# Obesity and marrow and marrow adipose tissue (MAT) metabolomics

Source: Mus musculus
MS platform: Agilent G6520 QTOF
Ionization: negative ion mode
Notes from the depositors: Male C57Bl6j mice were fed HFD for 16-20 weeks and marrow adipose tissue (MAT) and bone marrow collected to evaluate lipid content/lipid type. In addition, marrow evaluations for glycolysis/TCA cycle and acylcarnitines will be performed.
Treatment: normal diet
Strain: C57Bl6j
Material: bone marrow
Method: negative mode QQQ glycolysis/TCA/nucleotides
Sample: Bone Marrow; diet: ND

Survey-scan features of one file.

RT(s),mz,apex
661,172.959,2.4e3
661,566.754,1.6e3
661,788.673,1.6e3
661,154.946,1.4e3
662,674.702,1.5e3
663,248.840,1.6e3
663,816.705,1.1e3
664,281.250,4.4e3
664,520.728,1.7e3
665,402.811,2.9e3
665,283.070,2.5e3
665,506.838,1.3e3
666,723.499,1.5e3
666,584.704,1.3e3
667,528.739,2.9e3
667,406.805,1.1e3
668,472.772,1.3e3
668,356.801,1.2e3
670,200.890,3.9e3
670,260.849,1.6e3
670,530.734,1.3e3
671,480.734,2.0e3
671,498.826,1.6e3
671,719.469,1.1e3
672,318.804,1.1e3
674,738.681,1.3e3
675,478.739,1.3e3
675,721.483,1.1e3
676,298.843,2.1e3
676,410.900,1.1e3
677,150.887,1.3e3
677,320.888,1.2e3
678,420.777,2.2e3
678,314.812,1.5e3
679,324.096,2.2e3
682,250.837,1.8e3
682,354.853,1.5e3
683,125.018,1.1e3
684,695.469,2.0e3
684,150.887,1.3e3
684,414.764,1.1e3
685,697.483,2.4e3
685,699.499,1.7e3
685,316.809,1.7e3
685,304.932,1.6e3
685,460.785,1.5e3
686,576.755,1.1e3
688,520.737,1.1e3
690,152.884,1.4e3
691,344.857,2.5e3
691,673.236,1.4e3
692,673.482,3.1e3
693,671.468,4.0e3
693,271.007,2.3e3
695,228.994,1.7e3
695,298.845,1.5e3
695,186.990,1.3e3
695,169.018,1.1e3
696,304.924,2.2e3
696,669.450,1.3e3
697,402.821,1.7e3
697,314.814,1.7e3
697,249.973,1.7e3
697,669.458,1.2e3
698,357.033,3.5e3
698,247.040,2.9e3
698,226.979,2.8e3
699,306.919,1.5e3
699,286.970,1.3e3
699,960.026,1.2e3
699,404.814,1.2e3
700,246.965,4.8e3
700,164.991,1.4e3
700,268.942,1.2e3
701,572.118,2.7e3
702,957.517,3.6e3
702,645.452,1.6e3
702,169.024,1.6e3
705,362.822,1.8e3
706,484.758,1.4e3
706,378.792,1.4e3
706,466.790,1.2e3
707,302.867,1.4e3
707,392.865,1.2e3
708,344.862,1.6e3
709,360.827,1.3e3
710,205.054,1.4e3
711,238.891,3.2e3
711,453.109,1.8e3
711,249.977,1.5e3
711,436.753,1.2e3
711,542.718,1.1e3
712,262.873,2.6e3
712,274.824,1.4e3
712,455.090,1.1e3
713,368.839,1.1e3
713,203.058,3.5e3
713,204.914,3.0e3
713,286.903,2.1e3
713,320.832,1.7e3
713,426.804,1.3e3
713,380.790,1.3e3
713,310.881,1.1e3
714,254.860,1.4e3
715,272.827,1.8e3
715,214.867,1.6e3
716,322.829,1.3e3
716,108.902,1.3e3
717,247.043,2.3e3
717,284.269,2.1e3
718,436.079,1.5e3
719,138.942,1.5e3
719,286.910,1.4e3
720,420.070,1.9e3
720,446.934,1.5e3
720,966.520,1.2e3
720,345.862,1.2e3
720,391.872,1.1e3
721,269.931,3.7e3
721,271.928,2.5e3
721,285.908,2.5e3
721,259.977,2.1e3
721,287.903,1.5e3
721,375.897,1.3e3
722,194.006,2.8e3
722,287.906,1.7e3
722,327.893,1.7e3
722,343.867,1.3e3
722,275.952,1.3e3
723,462.913,1.7e3
723,406.951,1.5e3
724,388.974,3.5e3
724,213.969,3.4e3
724,581.954,2.3e3
724,464.910,1.3e3
724,390.980,1.2e3
725,236.016,4.7e3
725,404.952,4.3e3
725,227.952,4.2e3
725,565.977,1.5e3
725,478.906,1.4e3
725,476.929,1.2e3
726,251.986,3.3e3
726,595.968,2.5e3
727,522.033,3.4e3
727,679.012,3.0e3
727,508.020,2.7e3
727,597.939,1.9e3
727,285.912,1.6e3
727,209.980,1.3e3
727,699.036,1.2e3
727,892.009,1.1e3
727,575.958,1.1e3
728,442.071,4.8e3
728,536.048,2.1e3
728,348.990,1.5e3
728,663.038,1.4e3
728,870.029,1.3e3
728,326.010,1.1e3
728,641.054,1.1e3
729,486.036,4.6e3
729,903.468,4.0e3
729,611.946,2.4e3
729,539.974,2.2e3
729,657.030,2.0e3
729,332.020,1.9e3
729,701.001,1.7e3
729,129.038,1.7e3
729,581.961,1.6e3
729,573.984,1.2e3
729,886.003,1.1e3
730,693.028,3.5e3
730,715.010,2.6e3
730,694.992,2.6e3
730,514.066,2.6e3
730,480.027,2.3e3
730,677.053,2.1e3
730,496.004,1.7e3
730,729.024,1.6e3
730,671.044,1.5e3
730,774.950,1.1e3
731,71.014,4.1e3
731,402.989,2.5e3
731,458.045,2.2e3
731,707.042,2.0e3
731,716.975,1.9e3
731,886.010,1.4e3
731,710.976,1.4e3
731,687.019,1.4e3
731,907.984,1.2e3
731,901.986,1.2e3
732,523.996,3.5e3
732,517.990,3.5e3
732,730.986,2.7e3
732,214.032,2.0e3
732,613.931,1.7e3
732,958.520,1.5e3
732,569.963,1.5e3
732,746.967,1.4e3
732,871.992,1.2e3
